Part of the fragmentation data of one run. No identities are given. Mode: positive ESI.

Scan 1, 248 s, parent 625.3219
m/z = 289.945 299.140 331.953 344.172 351.959 373.176 374.181 377.168 393.969 413.978 415.974 455.989 466.234 467.238 468.247 469.254 475.994 476.995 477.989 478.990 499.264 500.254 540.007 541.008 558.017 559.023 591.323 593.332 594.337 622.028 623.033
INTENSITY = 2 2 1 2 1 3 1 1 4 3 2 2 7 3 4 2 2 1 5 1 2 1 14 3 4 2 2 3 1 100 31

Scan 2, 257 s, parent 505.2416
m/z = 129.102 144.084 154.067 166.088 169.077 169.101 171.092 172.095 178.085 180.102 203.082 206.081 215.089 219.065 234.110 235.122 249.140 272.113 292.126 292.155 293.127 301.165 303.174 307.143 308.150 309.162 319.140 359.155 365.147 382.175 407.185 432.223 433.239 434.247 470.245 505.237
INTENSITY = 3 3 7 3 3 3 15 5 7 6 7 3 4 3 4 10 3 3 3 3 3 4 3 100 22 12 7 3 4 7 3 5 4 5 3 3

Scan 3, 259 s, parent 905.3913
m/z = 84.047 159.115 219.154 245.127 291.186 294.071 298.098 311.094 336.166 357.149 411.240 426.233 502.688 525.278 530.227 555.217 578.754 637.214 664.854 674.852 692.336 695.763 720.837 728.082 772.188 789.159 817.166 824.012 842.915 860.160 880.367 891.358 895.207 902.423 903.365 905.392
INTENSITY = 4 3 3 3 4 3 3 3 3 3 3 4 3 4 3 3 3 3 3 3 3 4 3 3 3 3 3 3 3 3 3 3 4 3 6 100

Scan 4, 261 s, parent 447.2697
m/z = 106.903 125.061 133.103 140.071 143.084 145.101 147.123 167.159 171.116 177.055 184.071 185.129 197.138 215.184 225.172 226.046 229.159 233.159 239.170 246.105 253.200 257.186 265.083 271.210 335.241 364.107 382.244 383.288 395.294 409.045 409.199 416.036 426.164 429.266 445.255 447.269
INTENSITY = 5 6 11 5 8 12 6 5 5 7 5 7 7 5 5 6 6 7 6 7 6 8 5 9 6 7 5 5 13 5 6 5 5 6 7 100

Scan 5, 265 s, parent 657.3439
m/z = 120.084 138.092 150.092 164.069 207.121 260.110 271.150 275.141 299.136 301.162 302.157 329.154 347.166 377.172 378.179 391.156 396.191 430.191 433.198 456.230 461.670 464.224 468.212 470.229 471.224 482.231 483.234 484.197 500.237 501.240 502.245 607.333 621.331 623.304 625.324 655.242
INTENSITY = 10 9 8 9 8 8 9 8 18 13 14 8 12 43 9 10 11 9 16 10 9 14 10 65 8 16 11 10 100 27 13 8 10 10 12 12

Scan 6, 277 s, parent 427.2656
m/z = 97.068 122.065 123.105 131.103 145.102 147.114 149.131 159.119 161.057 161.130 164.985 178.031 180.104 187.141 189.126 191.141 199.144 201.162 203.188 206.071 213.159 221.151 227.146 229.156 247.166 250.041 255.215 263.053 344.126 353.248 354.245 355.266 364.228 374.124 414.655 427.270
INTENSITY = 7 9 10 8 9 11 8 12 8 11 6 6 7 7 11 7 8 9 8 7 7 13 6 16 12 8 17 7 6 24 6 35 7 7 9 100

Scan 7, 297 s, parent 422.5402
m/z = 93.066 98.975 107.087 121.100 129.129 131.008 145.099 149.010 159.113 167.021 169.106 173.135 175.111 195.138 197.132 199.148 207.146 215.145 223.079 225.165 230.030 231.108 233.150 237.143 242.124 249.190 252.109 296.946 299.131 331.965 334.110 335.235 353.244 367.177 371.257 389.198
INTENSITY = 31 27 28 27 33 32 94 39 33 59 31 38 51 28 25 28 32 54 35 38 25 28 32 27 26 31 47 26 31 25 28 30 100 31 61 26

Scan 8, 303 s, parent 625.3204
m/z = 125.993 289.940 290.927 329.176 331.956 351.958 393.969 413.981 415.970 422.208 455.987 457.984 464.218 475.993 476.995 477.990 482.228 500.238 501.239 540.008 541.009 558.015 559.018 589.302 607.310 622.028 623.032 625.317
INTENSITY = 1 2 1 1 2 2 4 3 2 1 3 1 3 4 1 7 3 4 1 13 4 5 2 1 2 100 30 1

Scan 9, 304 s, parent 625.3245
m/z = 245.942 274.934 289.945 291.941 331.954 351.965 352.943 393.971 413.974 415.971 455.985 464.220 475.995 477.991 478.990 482.228 500.239 540.005 541.012 542.006 558.016 559.017 607.311 622.029 623.031
INTENSITY = 1 1 1 1 3 1 1 5 3 2 3 2 4 7 2 3 2 14 4 1 6 1 1 100 34

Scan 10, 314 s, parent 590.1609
m/z = 121.094 124.077 166.087 170.019 173.127 180.100 217.080 222.124 226.169 236.169 237.112 256.992 303.169 329.259 344.174 409.159 410.178 437.085 449.186 464.205 468.255 472.141 474.132 486.153 504.266 505.296 517.127 525.159 529.147 530.148 531.147 532.154 532.415 533.155 588.166 590.161
INTENSITY = 1 1 1 1 1 5 1 1 1 1 1 1 3 1 3 1 1 1 1 1 2 4 1 1 1 1 1 1 3 2 43 14 1 3 6 100

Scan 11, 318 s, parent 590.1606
m/z = 136.115 146.074 167.026 180.102 211.115 226.155 227.179 233.038 278.057 303.168 322.199 331.073 336.826 343.162 344.173 409.063 409.159 410.164 414.987 455.512 467.295 468.248 470.138 472.133 473.133 478.259 517.128 518.150 523.353 529.154 530.166 531.146 532.152 533.159 588.170 590.161
INTENSITY = 1 1 1 11 1 1 1 1 1 3 1 1 1 3 2 1 3 1 1 1 1 1 1 3 1 1 2 1 1 5 2 49 15 2 7 100

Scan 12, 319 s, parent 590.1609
m/z = 80.946 120.077 124.078 132.084 162.092 165.089 166.088 180.102 181.106 211.062 211.153 251.014 271.077 293.209 303.171 312.023 313.111 327.038 338.063 343.163 344.170 359.246 398.144 414.253 468.251 469.259 470.091 472.136 493.086 529.154 531.147 532.151 533.136 572.155 588.162 590.160
INTENSITY = 1 1 2 1 1 3 2 72 2 1 1 1 1 1 24 1 1 1 1 7 5 1 1 1 9 2 1 6 1 3 46 15 1 2 6 100

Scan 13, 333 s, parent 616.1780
m/z = 84.079 140.068 149.016 175.132 184.075 184.986 202.128 263.038 277.077 278.123 324.961 369.122 384.096 405.113 409.164 432.213 481.031 484.138 498.148 499.153 539.184 540.766 543.153 555.161 556.180 557.092 557.163 558.100 558.169 559.170 560.192 577.327 600.288 602.158 614.181 616.176
INTENSITY = 1 1 1 1 1 1 1 1 1 1 1 1 1 1 1 1 1 1 3 1 1 1 1 1 1 1 44 1 14 3 1 1 1 1 5 100

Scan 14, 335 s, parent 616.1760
m/z = 183.070 496.155 498.153 499.153 543.143 544.147 555.169 556.173 557.163 558.165 559.167 614.179 616.175
INTENSITY = 1 1 3 1 1 1 3 1 48 15 2 6 100

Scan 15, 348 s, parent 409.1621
m/z = 109.101 121.067 126.090 135.117 145.105 148.119 157.106 163.173 167.023 170.038 171.009 183.135 184.073 185.134 189.015 222.942 229.163 232.208 238.896 241.201 242.987 247.068 247.164 260.947 279.111 287.120 289.111 306.258 316.152 325.072 348.212 351.190 355.265 356.809 407.183 409.160
INTENSITY = 8 10 5 5 8 6 9 6 5 5 5 5 7 13 5 5 8 7 4 6 5 5 6 4 4 5 4 5 7 5 5 5 16 5 6 100

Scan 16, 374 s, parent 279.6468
m/z = 86.098 95.088 98.985 104.108 118.922 125.000 136.931 146.996 149.011 154.942 162.947 165.006 166.064 167.020 172.953 179.020 180.956 181.024 184.074 189.043 190.962 192.958 194.956 198.966 201.049 208.975 210.971 216.980 221.083 228.976 230.995 231.966 234.990 240.097 241.104 246.991
INTENSITY = 19 5 8 23 9 43 33 7 6 21 16 24 6 7 11 6 8 13 100 4 79 12 5 17 5 6 5 30 4 13 7 6 5 27 7 9

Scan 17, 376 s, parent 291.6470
m/z = 86.099 91.052 98.986 104.108 110.974 112.990 125.000 136.931 149.012 154.944 156.956 162.947 165.020 166.064 167.028 172.953 180.955 181.028 183.033 184.073 185.074 187.027 190.962 192.961 197.050 198.969 208.971 216.980 228.978 234.987 240.104 241.071 241.101 245.079 246.985 281.104
INTENSITY = 12 9 17 31 9 10 63 23 12 11 7 23 7 10 9 18 33 24 14 100 12 9 83 8 12 27 11 67 14 10 33 18 9 8 9 11

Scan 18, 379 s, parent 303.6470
m/z = 91.053 104.107 112.990 115.077 118.920 125.002 129.071 136.932 139.031 149.012 154.941 159.033 162.950 166.061 167.028 172.955 180.954 181.028 184.073 185.073 190.962 192.958 198.969 208.972 210.966 214.943 216.978 218.980 228.981 230.983 234.993 240.031 240.098 246.999 255.002 258.020
INTENSITY = 10 25 13 4 6 30 10 9 6 18 20 6 8 13 18 12 18 10 100 6 25 14 11 20 12 5 58 6 13 5 7 4 18 4 6 5

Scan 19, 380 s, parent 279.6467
m/z = 81.072 91.057 95.083 98.985 104.109 112.993 118.914 124.999 131.002 136.932 139.022 148.027 149.024 154.942 156.980 162.948 163.010 166.065 167.024 168.024 172.950 180.960 184.073 190.962 192.957 196.061 198.969 203.100 213.079 214.963 216.979 228.981 234.988 244.034 246.986 269.112
INTENSITY = 6 5 7 8 31 8 7 42 23 36 6 6 7 19 5 9 10 10 16 6 20 19 100 92 7 5 16 6 6 5 49 28 8 12 9 6

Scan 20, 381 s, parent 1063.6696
m/z = 104.107 184.073 185.077 258.110 483.246 502.328 503.331 520.339 521.342 522.346 526.328 527.334 534.355 542.320 543.322 544.339 545.342 546.346 558.356 623.441 647.441 1063.669
INTENSITY = 17 43 3 1 2 5 1 100 26 5 6 1 2 5 2 94 26 5 2 1 1 25

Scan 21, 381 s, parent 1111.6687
m/z = 104.107 105.112 184.073 185.077 258.109 483.247 484.252 507.247 508.250 520.340 526.330 527.334 531.247 532.250 542.321 543.323 544.339 545.343 546.344 550.329 551.327 558.354 566.321 567.326 568.339 569.342 570.347 582.355 590.320 591.321 647.436 1109.650 1111.670
INTENSITY = 26 2 49 3 2 3 1 15 4 2 5 1 4 2 7 3 100 28 6 5 2 1 28 11 94 28 5 2 7 3 1 5 22

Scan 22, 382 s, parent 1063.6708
m/z = 104.106 105.112 115.088 129.101 184.073 185.081 199.045 212.178 258.114 483.249 484.255 502.327 503.326 507.255 520.283 520.339 521.342 522.345 526.324 532.245 534.355 542.319 543.328 544.337 545.346 546.347 566.314 567.324 568.339 569.347 590.313 592.328 623.442 687.855 846.660 1063.669
INTENSITY = 33 4 2 2 62 3 3 2 5 12 3 7 2 9 3 91 33 5 6 3 3 37 10 100 22 7 11 11 5 4 9 3 2 2 3 14

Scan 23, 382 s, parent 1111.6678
m/z = 104.107 136.077 166.091 184.073 254.160 300.119 332.091 483.242 507.246 508.256 509.253 520.336 526.337 531.246 532.245 542.320 543.325 544.336 545.338 546.348 566.320 567.321 568.340 569.342 590.322 591.321 635.348 678.388 681.774 699.730 737.254 797.394 1039.547 1109.571 1109.654 1111.670
INTENSITY = 61 8 5 46 6 5 5 9 79 14 6 21 20 17 5 30 7 89 28 6 100 32 92 35 14 9 5 5 5 5 5 5 5 7 13 8

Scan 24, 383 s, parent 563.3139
m/z = 104.106 119.077 136.077 146.980 163.084 164.994 174.094 184.076 187.153 214.162 216.981 240.099 249.114 253.988 268.957 276.013 282.050 310.111 316.889 333.179 343.193 355.262 368.150 391.294 400.136 409.149 426.264 462.276 463.219 467.210 474.316 488.196 497.189 507.248 508.247 561.326
INTENSITY = 32 3 3 14 3 3 3 10 3 3 4 3 3 3 3 3 3 3 3 3 3 4 3 4 3 3 5 3 7 3 3 3 4 100 7 4

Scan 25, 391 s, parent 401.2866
m/z = 95.085 107.086 115.958 116.970 121.953 133.969 151.112 151.984 167.938 172.982 186.093 190.991 196.997 206.927 209.952 217.004 247.931 250.815 267.943 279.121 286.893 296.296 297.297 303.271 309.951 311.185 322.279 331.955 333.958 346.946 347.098 351.955 369.211 374.947 394.948 401.286
INTENSITY = 2 1 1 2 1 1 1 1 1 1 1 3 1 1 1 1 3 1 1 1 1 35 12 1 2 2 1 1 1 1 1 2 2 1 1 100

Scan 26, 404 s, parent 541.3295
m/z = 86.097 104.109 121.106 123.116 146.981 164.994 167.052 176.994 184.073 185.078 190.961 214.944 228.983 240.099 246.951 270.952 281.160 300.973 313.057 313.275 339.239 339.287 340.294 361.268 441.235 449.200 467.207 475.210 485.263 486.270 504.344 505.359 511.785 512.282 523.380 541.327
INTENSITY = 2 24 2 3 13 4 2 2 9 3 3 2 2 3 3 2 2 3 2 2 2 26 2 2 2 2 3 7 100 11 8 2 2 2 2 5

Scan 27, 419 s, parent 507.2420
m/z = 111.119 121.102 136.932 172.956 190.962 190.994 192.115 195.006 198.967 205.201 210.965 216.982 228.976 229.022 230.991 246.987 261.177 292.867 313.273 314.222 315.219 339.289 365.292 380.243 415.201 416.194 433.205 434.204 439.463 451.212 452.220 453.231 469.223 470.221 505.343 507.246
INTENSITY = 6 5 12 18 32 6 7 23 5 8 13 7 6 5 8 6 5 6 12 7 7 13 7 9 12 6 8 7 6 100 8 8 12 16 8 7

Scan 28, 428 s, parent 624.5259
m/z = 323.256 324.260 331.955 351.959 393.971 413.979 415.973 455.987 457.985 475.993 477.989 540.007 541.009 558.018 622.029
INTENSITY = 17 4 2 1 3 2 2 2 1 2 5 13 2 4 100

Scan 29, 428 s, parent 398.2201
m/z = 116.984 131.000 133.000 139.005 143.002 144.996 149.010 157.016 161.012 165.020 167.034 169.032 170.993 174.989 177.003 181.052 185.011 187.023 189.006 191.002 199.024 203.023 205.018 213.041 215.057 217.041 229.067 271.090 335.155 337.181 339.221 353.177 355.193 356.195 357.230 358.235
INTENSITY = 14 36 17 16 18 16 18 22 23 21 29 23 32 45 19 22 71 35 100 40 39 73 15 32 23 25 15 17 33 52 34 42 74 39 26 15

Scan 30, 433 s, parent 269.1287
m/z = 144.069 156.078 167.069 169.077 182.083 183.093 187.072 188.086 189.091 192.006 194.085 195.090 196.111 200.084 201.092 202.100 203.105 204.112 208.102 209.106 210.117 213.087 214.105 215.089 216.114 217.123 218.112 221.109 222.103 223.101 228.113 230.113 239.117 259.122
INTENSITY = 5 5 6 8 11 11 4 10 8 4 32 11 6 7 44 45 8 5 16 100 15 9 5 9 25 6 28 6 5 4 7 11 32 7

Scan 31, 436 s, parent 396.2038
m/z = 131.002 145.015 158.995 169.050 170.996 171.043 172.988 173.011 174.988 177.005 185.011 187.023 189.005 189.040 190.011 191.000 191.021 199.024 201.042 203.022 215.057 271.081 271.117 284.095 285.096 286.090 289.091 297.098 298.106 351.162 353.175 371.189 372.193 373.185 373.229 391.199
INTENSITY = 17 16 23 15 27 12 15 30 23 29 37 20 58 15 12 22 14 18 38 40 100 24 14 52 27 19 22 12 17 21 29 85 19 13 20 13

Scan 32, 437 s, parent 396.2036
m/z = 116.984 131.003 134.995 142.999 145.016 149.010 158.998 169.028 173.012 174.989 175.031 177.005 185.012 187.026 189.010 191.002 191.020 199.029 201.041 203.021 209.063 213.042 215.058 217.057 271.085 284.092 285.091 289.089 297.102 298.108 299.107 351.158 353.180 371.189 372.189 373.192
INTENSITY = 16 16 16 18 23 15 33 17 55 24 16 36 78 43 32 21 37 36 36 45 16 20 100 25 32 62 17 17 23 41 22 20 38 56 16 23

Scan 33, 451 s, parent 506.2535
m/z = 85.032 91.055 97.102 99.047 103.054 105.071 106.072 109.101 111.046 111.062 117.073 119.049 120.054 121.064 129.054 130.070 133.068 137.054 143.087 157.100 163.077 171.026 189.164 193.088 199.112 203.114 222.906 249.112 279.160 293.104 294.987 302.978 339.125 366.306 369.165 375.837
INTENSITY = 2 3 2 3 4 100 8 2 5 3 4 22 2 8 9 2 2 2 8 3 2 2 2 7 3 2 2 43 2 3 3 2 2 2 3 2

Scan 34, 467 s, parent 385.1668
m/z = 122.974 131.000 140.985 141.989 142.982 151.007 155.000 156.978 161.009 166.999 167.969 168.977 170.994 174.989 177.021 178.982 181.014 182.996 185.010 187.009 189.006 191.001 193.003 197.011 201.994 203.000 204.020 209.011 211.003 211.029 212.998 222.022 223.028 225.017 233.020 235.024
INTENSITY = 21 18 100 14 28 18 24 19 13 27 19 16 26 15 20 23 15 16 23 18 52 39 14 16 13 13 19 22 14 14 13 13 23 20 14 18

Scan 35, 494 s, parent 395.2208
m/z = 116.972 116.987 130.998 139.998 145.016 148.962 149.010 153.020 155.037 157.016 158.997 162.996 165.022 167.005 167.036 170.996 172.991 173.011 174.990 176.985 177.005 181.054 184.985 185.011 187.025 189.006 191.005 195.067 199.025 203.021 205.016 209.084 213.044 227.056 313.166 367.200
INTENSITY = 11 23 9 11 13 25 15 10 10 24 16 11 9 10 16 29 25 18 100 34 24 15 10 22 12 75 18 10 17 27 13 9 11 10 13 16

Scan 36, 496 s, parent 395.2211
m/z = 116.972 131.003 132.996 143.001 145.015 148.962 153.021 156.980 157.018 158.994 167.035 170.995 172.990 173.010 174.990 176.986 177.005 181.050 185.011 187.010 187.024 189.006 191.003 193.054 195.067 199.029 203.021 205.014 209.085 213.046 217.039 309.145 313.163 349.188 367.199 369.196
INTENSITY = 17 12 11 9 15 40 12 14 10 25 20 41 16 33 100 43 36 14 20 9 10 99 37 10 10 18 16 12 14 13 12 11 10 11 37 9

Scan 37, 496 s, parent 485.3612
m/z = 141.068 153.007 163.906 175.026 182.911 196.114 197.074 205.120 209.005 288.941 313.280 368.987 372.802 373.794 417.722 427.147 443.250 482.327 485.359
INTENSITY = 5 5 5 5 4 4 5 4 4 5 4 4 7 5 5 5 4 5 100

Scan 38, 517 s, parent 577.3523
m/z = 99.046 108.092 109.110 125.136 135.120 139.112 154.130 163.149 167.107 170.995 198.079 198.133 207.025 214.960 227.124 238.055 257.073 283.244 293.098 299.193 305.104 341.132 342.024 353.259 377.358 381.104 389.336 391.351 449.264 545.405 557.456 560.301 560.487 575.429 577.354
INTENSITY = 4 6 5 5 5 4 4 4 11 4 6 4 5 3 4 4 4 5 4 4 3 5 4 3 4 3 8 9 3 5 4 3 4 7 100

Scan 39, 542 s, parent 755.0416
m/z = 117.093 155.034 175.129 176.138 184.105 215.167 233.177 271.033 289.055 313.209 387.244 389.249 411.798 447.294 448.309 465.360 475.988 480.172 505.334 506.353 524.141 558.637 563.368 564.404 568.477 583.395 613.221 619.250 620.395 621.423 622.024 626.468 642.550 670.012 679.450 737.499
INTENSITY = 65 26 24 29 25 23 42 21 23 25 41 48 23 50 21 21 23 26 100 29 25 23 46 37 24 23 25 22 24 43 29 22 25 20 46 56

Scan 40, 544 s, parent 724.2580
m/z = 101.070 121.103 132.993 165.167 212.882 241.199 277.141 295.031 393.833 415.114 425.750 486.995 565.197 566.124 579.609 580.095 605.464 627.176 667.200 668.203 669.201 669.542 673.168 683.150 683.234 684.237 685.233 686.097 686.237 687.221 701.259 705.231 721.504 724.252
INTENSITY = 2 1 1 1 1 1 1 1 1 2 1 1 1 1 1 1 1 3 10 2 3 1 1 1 100 24 45 1 12 2 2 1 1 2

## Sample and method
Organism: Mus musculus
Instrument: impact
Sample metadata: extract: methanol-water (1:1); material: caecum tissue; method: C18 RP-UHPLC, Bruker Maxis Impact, positive ESI; health: healthy
Study: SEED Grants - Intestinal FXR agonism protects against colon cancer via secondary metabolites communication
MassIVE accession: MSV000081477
